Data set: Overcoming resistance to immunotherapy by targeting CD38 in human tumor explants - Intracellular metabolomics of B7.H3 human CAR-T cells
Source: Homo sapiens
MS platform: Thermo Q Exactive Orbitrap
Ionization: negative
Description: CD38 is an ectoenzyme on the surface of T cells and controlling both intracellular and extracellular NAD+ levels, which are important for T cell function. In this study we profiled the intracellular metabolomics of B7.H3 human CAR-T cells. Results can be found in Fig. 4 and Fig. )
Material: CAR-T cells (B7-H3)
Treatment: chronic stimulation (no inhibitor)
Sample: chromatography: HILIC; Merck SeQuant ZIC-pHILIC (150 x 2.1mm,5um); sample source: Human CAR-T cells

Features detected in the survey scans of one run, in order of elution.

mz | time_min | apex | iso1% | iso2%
154.947 | 8.82 | 5.6e5 | - | -
268.901 | 8.82 | 5.2e5 | - | -
183.006 | 8.82 | 4.7e5 | - | -
83.025 | 8.82 | 4.6e5 | - | -
132.886 | 8.82 | 3.4e5 | - | -
150.886 | 8.82 | 3.2e5 | - | -
209.934 | 8.84 | 1.2e6 | 21 | 41
162.842 | 8.84 | 1.2e6 | - | -
283.029 | 8.84 | 1.1e6 | - | -
164.839 | 8.84 | 1.0e6 | - | -
308.098 | 8.84 | 9.5e5 | - | -
254.938 | 8.84 | 8.8e5 | - | -
372.970 | 8.84 | 8.3e5 | - | -
251.945 | 8.84 | 8.2e5 | - | -
329.922 | 8.84 | 7.0e5 | - | -
206.030 | 8.84 | 6.9e5 | - | -
161.842 | 8.84 | 6.5e5 | - | -
361.007 | 8.84 | 6.1e5 | - | -
159.845 | 8.84 | 6.1e5 | - | -
230.066 | 8.84 | 5.8e5 | - | -
318.009 | 8.84 | 5.7e5 | - | -
336.898 | 8.84 | 5.4e5 | - | -
201.046 | 8.84 | 5.2e5 | - | -
321.003 | 8.84 | 5.2e5 | - | -
311.911 | 8.84 | 5.1e5 | - | -
234.061 | 8.84 | 5.1e5 | - | -
166.835 | 8.84 | 5.0e5 | - | -
199.953 | 8.84 | 5.0e5 | - | -
162.076 | 8.84 | 4.6e5 | - | -
164.056 | 8.84 | 4.5e5 | - | -
293.996 | 8.84 | 4.4e5 | - | -
253.941 | 8.84 | 4.2e5 | - | -
234.921 | 8.84 | 4.1e5 | - | -
250.007 | 8.84 | 3.8e5 | - | -
267.045 | 8.84 | 3.8e5 | - | -
130.062 | 8.84 | 3.6e5 | - | -
233.923 | 8.84 | 3.5e5 | - | -
316.980 | 8.84 | 3.2e5 | - | -
169.014 | 8.84 | 3.2e5 | - | -
243.062 | 8.84 | 3.1e5 | - | -
378.072 | 8.84 | 3.0e5 | - | -
148.033 | 8.84 | 2.9e5 | - | -
310.970 | 8.84 | 2.9e5 | - | -
259.920 | 8.84 | 2.9e5 | - | -
257.030 | 8.84 | 2.9e5 | - | -
302.051 | 8.84 | 2.8e5 | - | -
212.928 | 8.84 | 2.6e5 | - | -
236.927 | 8.84 | 2.6e5 | - | -
294.179 | 8.84 | 2.6e5 | - | -
282.033 | 8.84 | 2.5e5 | - | -
323.024 | 8.84 | 2.3e5 | - | -
275.934 | 8.84 | 2.3e5 | - | -
137.024 | 8.84 | 2.2e5 | - | -
145.050 | 8.84 | 2.2e5 | - | -
380.905 | 8.84 | 2.0e5 | - | -
132.030 | 8.84 | 1.8e5 | - | -
183.041 | 8.84 | 1.5e5 | - | -
162.070 | 8.86 | 1.3e6 | - | -
390.981 | 8.86 | 1.1e6 | - | -
237.061 | 8.86 | 1.0e6 | - | -
170.093 | 8.86 | 9.8e5 | - | -
276.931 | 8.86 | 8.7e5 | - | -
244.022 | 8.86 | 7.7e5 | - | -
203.014 | 8.86 | 6.3e5 | - | -
291.082 | 8.86 | 5.2e5 | - | -
157.014 | 8.86 | 5.2e5 | - | -
364.118 | 8.86 | 4.5e5 | - | -
276.072 | 8.86 | 4.2e5 | - | -
257.924 | 8.86 | 4.2e5 | - | -
350.030 | 8.86 | 4.0e5 | - | -
220.046 | 8.86 | 3.8e5 | - | -
72.993 | 8.86 | 3.8e5 | - | -
122.058 | 8.86 | 3.7e5 | - | -
278.014 | 8.86 | 3.6e5 | - | -
273.037 | 8.86 | 3.5e5 | - | -
246.019 | 8.86 | 3.4e5 | - | -
409.986 | 8.86 | 3.2e5 | - | -
407.989 | 8.86 | 3.1e5 | - | -
243.027 | 8.86 | 2.9e5 | - | -
116.983 | 8.86 | 2.9e5 | - | -
363.084 | 8.86 | 2.8e5 | - | -
389.985 | 8.86 | 2.8e5 | - | -
141.030 | 8.86 | 2.7e5 | - | -
187.072 | 8.86 | 2.4e5 | - | -
158.045 | 8.86 | 2.4e5 | - | -
152.996 | 8.86 | 2.3e5 | - | -
263.986 | 8.86 | 2.2e5 | - | -
274.056 | 8.86 | 2.2e5 | - | -
330.059 | 8.86 | 2.2e5 | - | -
175.013 | 8.86 | 2.0e5 | - | -
241.035 | 8.86 | 2.0e5 | - | -
212.056 | 8.86 | 1.9e5 | - | -
301.067 | 8.86 | 1.9e5 | - | -
331.047 | 8.87 | 1.2e6 | - | -
208.985 | 8.87 | 1.0e6 | - | -
119.035 | 8.87 | 9.6e5 | - | -
201.040 | 8.87 | 9.3e5 | - | -
139.051 | 8.87 | 8.8e5 | - | -
264.982 | 8.87 | 6.7e5 | - | -
142.014 | 8.87 | 5.6e5 | - | -
114.019 | 8.87 | 5.5e5 | - | -
144.030 | 8.87 | 5.2e5 | - | -
141.019 | 8.87 | 5.2e5 | - | -
207.050 | 8.87 | 5.0e5 | - | -
329.152 | 8.87 | 4.1e5 | - | -
168.030 | 8.87 | 4.1e5 | - | -
229.035 | 8.87 | 4.1e5 | - | -
198.040 | 8.87 | 3.9e5 | - | -
313.032 | 8.87 | 3.8e5 | - | -
352.027 | 8.87 | 3.7e5 | - | -
221.031 | 8.87 | 3.6e5 | - | -
155.035 | 8.87 | 3.4e5 | - | -
275.088 | 8.87 | 3.1e5 | - | -
262.064 | 8.87 | 2.9e5 | - | -
258.061 | 8.87 | 2.6e5 | - | -
367.069 | 8.87 | 2.5e5 | - | -
183.029 | 8.87 | 2.5e5 | - | -
246.062 | 8.87 | 2.4e5 | - | -
214.035 | 8.87 | 2.3e5 | - | -
257.077 | 8.87 | 2.1e5 | - | -
136.004 | 8.87 | 1.5e5 | - | -
175.024 | 8.89 | 1.3e6 | - | -
82.954 | 8.89 | 8.1e5 | - | -
383.046 | 8.89 | 7.4e5 | - | -
162.012 | 8.89 | 6.9e5 | - | -
364.069 | 8.89 | 6.2e5 | - | -
154.014 | 8.89 | 6.1e5 | - | -
125.024 | 8.89 | 4.9e5 | - | -
170.833 | 8.89 | 4.7e5 | - | -
287.040 | 8.89 | 3.6e5 | - | -
143.035 | 8.89 | 3.4e5 | - | -
233.030 | 8.89 | 3.2e5 | - | -
226.035 | 8.89 | 3.1e5 | - | -
168.836 | 8.89 | 2.9e5 | - | -
211.024 | 8.89 | 2.8e5 | - | -
303.035 | 8.89 | 2.8e5 | - | -
409.024 | 8.89 | 2.6e5 | - | -
377.072 | 8.89 | 2.4e5 | - | -
186.982 | 8.89 | 2.1e5 | - | -
138.019 | 8.89 | 2.1e5 | - | -
396.046 | 8.89 | 2.0e5 | - | -
254.969 | 8.89 | 1.9e5 | - | -
371.062 | 8.89 | 1.9e5 | - | -
139.003 | 8.89 | 1.6e5 | - | -
239.019 | 8.89 | 1.5e5 | - | -
170.993 | 8.91 | 1.3e6 | - | -
160.842 | 8.91 | 1.2e6 | - | -
179.019 | 8.91 | 1.1e6 | - | -
352.092 | 8.91 | 6.5e5 | - | -
351.037 | 8.91 | 6.3e5 | - | -
184.985 | 8.91 | 5.7e5 | - | -
334.046 | 8.91 | 5.5e5 | - | -
405.095 | 8.91 | 5.3e5 | - | -
164.836 | 8.91 | 5.2e5 | - | -
348.073 | 8.91 | 5.0e5 | - | -
196.025 | 8.91 | 4.6e5 | - | -
321.064 | 8.91 | 4.1e5 | - | -
371.046 | 8.91 | 3.8e5 | - | -
210.982 | 8.91 | 3.6e5 | - | -
136.891 | 8.91 | 3.4e5 | - | -
323.042 | 8.91 | 3.2e5 | - | -
347.042 | 8.91 | 3.1e5 | - | -
128.983 | 8.91 | 3.1e5 | - | -
173.045 | 8.91 | 3.0e5 | - | -
307.030 | 8.91 | 3.0e5 | - | -
263.040 | 8.91 | 2.8e5 | - | -
84.951 | 8.91 | 2.5e5 | - | -
115.040 | 8.91 | 2.5e5 | - | -
407.083 | 8.91 | 2.4e5 | - | -
391.068 | 8.91 | 2.4e5 | - | -
158.993 | 8.91 | 1.9e5 | - | -
109.040 | 8.91 | 1.7e5 | - | -
143.071 | 8.91 | 1.7e5 | - | -
308.066 | 8.93 | 1.1e6 | - | -
357.067 | 8.93 | 1.0e6 | - | -
132.868 | 8.93 | 9.8e5 | - | -
319.047 | 8.93 | 6.6e5 | - | -
134.865 | 8.93 | 6.4e5 | - | -
309.046 | 8.93 | 5.4e5 | - | -
224.995 | 8.93 | 5.3e5 | - | -
397.109 | 8.93 | 4.8e5 | - | -
291.035 | 8.93 | 3.6e5 | - | -
226.048 | 8.93 | 3.1e5 | - | -
271.010 | 8.93 | 2.7e5 | - | -
74.962 | 8.93 | 2.7e5 | - | -
372.987 | 8.93 | 2.6e5 | - | -
380.063 | 8.93 | 2.5e5 | - | -
480.101 | 8.93 | 2.1e5 | - | -
199.804 | 8.95 | 1.0e6 | - | -
130.051 | 8.95 | 9.9e5 | - | -
197.021 | 8.95 | 9.4e5 | - | -
88.040 | 8.95 | 6.8e5 | - | -
329.072 | 8.95 | 4.3e5 | - | -
279.052 | 8.95 | 3.1e5 | - | -
293.068 | 8.95 | 3.0e5 | - | -
451.089 | 8.95 | 1.9e5 | - | -
264.040 | 8.95 | 1.9e5 | - | -
422.143 | 8.97 | 1.2e6 | 23 | -
443.047 | 8.97 | 9.9e5 | - | -
352.056 | 8.97 | 9.9e5 | - | -
411.028 | 8.97 | 3.0e5 | - | -
270.013 | 8.97 | 2.9e5 | - | -
379.049 | 8.97 | 1.6e5 | - | -
75.008 | 8.99 | 1.3e6 | - | -
327.056 | 8.99 | 4.1e5 | - | -
190.040 | 8.99 | 3.7e5 | - | -
513.106 | 8.99 | 3.4e5 | - | -
202.996 | 8.99 | 2.8e5 | - | -
333.062 | 8.99 | 2.3e5 | - | -
402.115 | 8.99 | 1.8e5 | - | -
317.050 | 8.99 | 1.8e5 | - | -
373.044 | 9.01 | 1.1e6 | - | -
541.098 | 9.01 | 8.9e5 | - | -
369.044 | 9.01 | 6.0e5 | - | -
84.770 | 9.01 | 4.6e5 | - | -
263.021 | 9.01 | 3.2e5 | - | -
136.863 | 9.01 | 3.1e5 | - | -
729.130 | 9.01 | 2.4e5 | - | -
195.051 | 9.01 | 2.3e5 | - | -
129.055 | 9.01 | 2.0e5 | - | -
133.040 | 9.01 | 1.9e5 | - | -
274.037 | 9.01 | 1.8e5 | - | -
350.041 | 9.01 | 1.8e5 | - | -
382.067 | 9.01 | 1.6e5 | - | -
165.031 | 9.03 | 1.1e6 | - | -
345.067 | 9.03 | 6.6e5 | - | -
165.098 | 9.03 | 6.5e5 | - | -
442.051 | 9.03 | 5.8e5 | - | -
361.055 | 9.03 | 4.2e5 | - | -
165.026 | 9.03 | 3.3e5 | - | -
457.043 | 9.03 | 3.1e5 | - | -
409.079 | 9.03 | 3.1e5 | - | -
417.050 | 9.03 | 2.9e5 | - | -
549.084 | 9.03 | 2.6e5 | - | -
225.007 | 9.03 | 2.5e5 | - | -
137.035 | 9.03 | 2.2e5 | - | -
206.996 | 9.03 | 1.9e5 | - | -
271.018 | 9.03 | 1.9e5 | - | -
355.034 | 9.03 | 1.8e5 | - | -
149.994 | 9.03 | 1.7e5 | - | -
92.047 | 9.05 | 1.3e6 | - | -
334.058 | 9.05 | 7.3e5 | - | -
265.036 | 9.05 | 5.5e5 | - | -
165.062 | 9.05 | 3.2e5 | - | -
339.237 | 9.05 | 2.4e5 | - | -
275.088 | 9.05 | 2.2e5 | - | -
451.020 | 9.05 | 2.1e5 | - | -
325.058 | 9.07 | 5.7e5 | - | -
306.051 | 9.07 | 4.7e5 | - | -
227.067 | 9.07 | 3.2e5 | - | -
479.084 | 9.07 | 3.0e5 | - | -
270.017 | 9.07 | 2.8e5 | - | -
444.050 | 9.07 | 1.8e5 | - | -
199.072 | 9.07 | 1.6e5 | - | -
439.089 | 9.07 | 1.6e5 | - | -
248.973 | 9.07 | 1.5e5 | - | -
392.063 | 9.07 | 1.5e5 | - | -
383.063 | 9.09 | 5.7e5 | - | -
375.052 | 9.09 | 2.6e5 | - | -
339.005 | 9.09 | 2.6e5 | - | -
290.099 | 9.09 | 2.5e5 | - | -
123.056 | 9.09 | 2.3e5 | - | -
171.041 | 9.09 | 1.9e5 | - | -
299.051 | 9.09 | 1.8e5 | - | -
520.027 | 9.09 | 1.7e5 | - | -
428.094 | 9.09 | 1.7e5 | - | -
381.084 | 9.10 | 9.5e5 | - | -
521.024 | 9.10 | 3.4e5 | - | -
380.088 | 9.10 | 2.9e5 | - | -
419.063 | 9.10 | 2.9e5 | - | -
271.056 | 9.10 | 2.9e5 | - | -
411.095 | 9.10 | 2.4e5 | - | -
497.094 | 9.10 | 2.1e5 | - | -
227.014 | 9.10 | 2.0e5 | - | -
449.076 | 9.10 | 2.0e5 | - | -
377.053 | 9.10 | 1.9e5 | - | -
205.035 | 9.10 | 1.6e5 | - | -
249.025 | 9.12 | 1.1e6 | 9 | -
365.002 | 9.12 | 9.8e5 | - | -
331.047 | 9.12 | 9.5e5 | 15 | -
345.994 | 9.12 | 6.7e5 | - | -
151.051 | 9.12 | 6.2e5 | - | -
169.061 | 9.12 | 4.9e5 | - | -
265.056 | 9.12 | 4.3e5 | - | -
424.968 | 9.12 | 3.3e5 | - | -
364.005 | 9.12 | 3.1e5 | - | -
351.092 | 9.12 | 2.8e5 | - | -
179.056 | 9.12 | 2.8e5 | - | -
330.051 | 9.12 | 2.6e5 | - | -
222.991 | 9.12 | 2.2e5 | - | -
257.030 | 9.12 | 2.0e5 | - | -
382.079 | 9.12 | 1.7e5 | - | -
207.051 | 9.12 | 1.7e5 | - | -
403.051 | 9.12 | 1.5e5 | - | -
335.061 | 9.14 | 1.3e6 | - | -
435.077 | 9.14 | 1.1e6 | 19 | -
155.993 | 9.14 | 1.1e6 | - | -
166.054 | 9.14 | 9.1e5 | - | -
170.833 | 9.14 | 3.5e5 | - | -
371.062 | 9.14 | 2.5e5 | - | -
409.025 | 9.14 | 2.5e5 | - | -
282.993 | 9.14 | 2.4e5 | - | -
283.029 | 9.14 | 2.3e5 | - | -
194.905 | 9.14 | 2.3e5 | - | -
242.030 | 9.14 | 2.3e5 | - | -
229.046 | 9.14 | 2.0e5 | - | -
168.836 | 9.14 | 2.0e5 | - | -
234.061 | 9.14 | 1.9e5 | - | -
172.829 | 9.14 | 1.9e5 | - | -
286.911 | 9.14 | 1.5e5 | - | -
208.934 | 9.16 | 6.0e5 | - | -
377.072 | 9.16 | 4.1e5 | - | -
361.007 | 9.16 | 1.9e5 | - | -
360.970 | 9.16 | 1.9e5 | - | -
362.986 | 9.16 | 1.8e5 | - | -
203.019 | 9.18 | 9.2e5 | 9 | -
258.920 | 9.18 | 4.7e5 | - | -
173.957 | 9.18 | 2.5e5 | - | -
162.960 | 9.18 | 2.5e5 | - | -
223.045 | 9.18 | 1.6e5 | - | -
174.954 | 9.18 | 1.5e5 | - | -
368.037 | 9.20 | 1.5e5 | - | -
288.949 | 9.20 | 1.5e5 | - | -
336.898 | 9.22 | 2.1e5 | - | -
333.046 | 9.22 | 2.0e5 | - | -
442.962 | 9.22 | 1.6e5 | - | -
332.976 | 9.22 | 1.5e5 | - | -
279.035 | 9.22 | 1.5e5 | - | -
321.080 | 9.24 | 7.7e5 | - | -
364.985 | 9.24 | 3.7e5 | - | -
363.056 | 9.24 | 2.9e5 | - | -
236.987 | 9.24 | 2.8e5 | - | -
491.084 | 9.24 | 2.3e5 | - | -
314.965 | 9.24 | 2.0e5 | - | -
390.981 | 9.26 | 6.2e5 | 11 | -
372.970 | 9.26 | 4.8e5 | - | -
395.083 | 9.26 | 4.1e5 | - | -
126.019 | 9.26 | 3.1e5 | - | -
349.077 | 9.26 | 3.0e5 | - | -
207.036 | 9.26 | 1.5e5 | - | -
188.020 | 9.28 | 6.3e5 | - | -
127.051 | 9.28 | 5.6e5 | - | -
121.029 | 9.28 | 4.7e5 | - | -
230.066 | 9.28 | 4.6e5 | - | -
294.993 | 9.28 | 3.7e5 | - | -
199.036 | 9.28 | 3.5e5 | - | -
371.047 | 9.28 | 3.0e5 | - | -
189.051 | 9.28 | 2.9e5 | - | -
307.078 | 9.28 | 2.2e5 | - | -
144.030 | 9.28 | 2.1e5 | - | -
405.067 | 9.28 | 2.1e5 | - | -
276.931 | 9.28 | 2.0e5 | - | -
353.036 | 9.28 | 1.9e5 | - | -
313.112 | 9.28 | 1.7e5 | - | -
165.019 | 9.30 | 1.0e6 | 9 | -
130.998 | 9.30 | 4.1e5 | - | -
292.058 | 9.30 | 3.2e5 | - | -
194.993 | 9.30 | 1.6e5 | - | -
383.046 | 9.32 | 1.2e6 | 15 | -
247.093 | 9.32 | 1.1e6 | 12 | -
662.102 | 9.32 | 9.3e5 | 26 | -
195.051 | 9.32 | 5.2e5 | - | -
540.052 | 9.32 | 4.4e5 | 18 | -
112.988 | 9.32 | 1.8e5 | - | -
191.010 | 9.32 | 1.5e5 | - | -
364.051 | 9.34 | 5.5e5 | - | -
341.072 | 9.34 | 4.2e5 | - | -
355.051 | 9.34 | 3.6e5 | - | -
163.999 | 9.34 | 2.2e5 | - | -
338.016 | 9.34 | 2.0e5 | - | -
338.044 | 9.34 | 2.0e5 | - | -
197.958 | 9.34 | 1.7e5 | - | -
533.134 | 9.34 | 1.5e5 | - | -
249.021 | 9.36 | 2.4e5 | - | -
125.006 | 9.36 | 2.3e5 | - | -
271.003 | 9.38 | 1.1e6 | - | -
349.058 | 9.38 | 1.1e6 | - | -
214.048 | 9.38 | 3.8e5 | - | -
340.060 | 9.38 | 2.8e5 | - | -
377.085 | 9.38 | 2.3e5 | - | -
363.090 | 9.38 | 2.2e5 | - | -
517.140 | 9.38 | 2.1e5 | - | -
421.062 | 9.39 | 1.8e5 | - | -
332.030 | 9.39 | 1.6e5 | - | -
280.995 | 9.39 | 1.5e5 | - | -
469.016 | 9.39 | 1.5e5 | - | -
174.962 | 9.41 | 7.4e5 | - | -
189.003 | 9.41 | 7.2e5 | - | -
391.051 | 9.41 | 6.4e5 | 26 | 60
365.036 | 9.41 | 6.3e5 | - | -
466.123 | 9.41 | 5.6e5 | - | -
112.988 | 9.41 | 5.4e5 | - | -
321.013 | 9.41 | 5.0e5 | - | -
319.047 | 9.41 | 3.5e5 | - | -
157.123 | 9.41 | 3.0e5 | - | -
113.035 | 9.41 | 2.9e5 | - | -
546.109 | 9.41 | 2.6e5 | - | -
327.056 | 9.41 | 1.7e5 | - | -
265.019 | 9.41 | 1.7e5 | - | -
125.004 | 9.41 | 1.6e5 | - | -
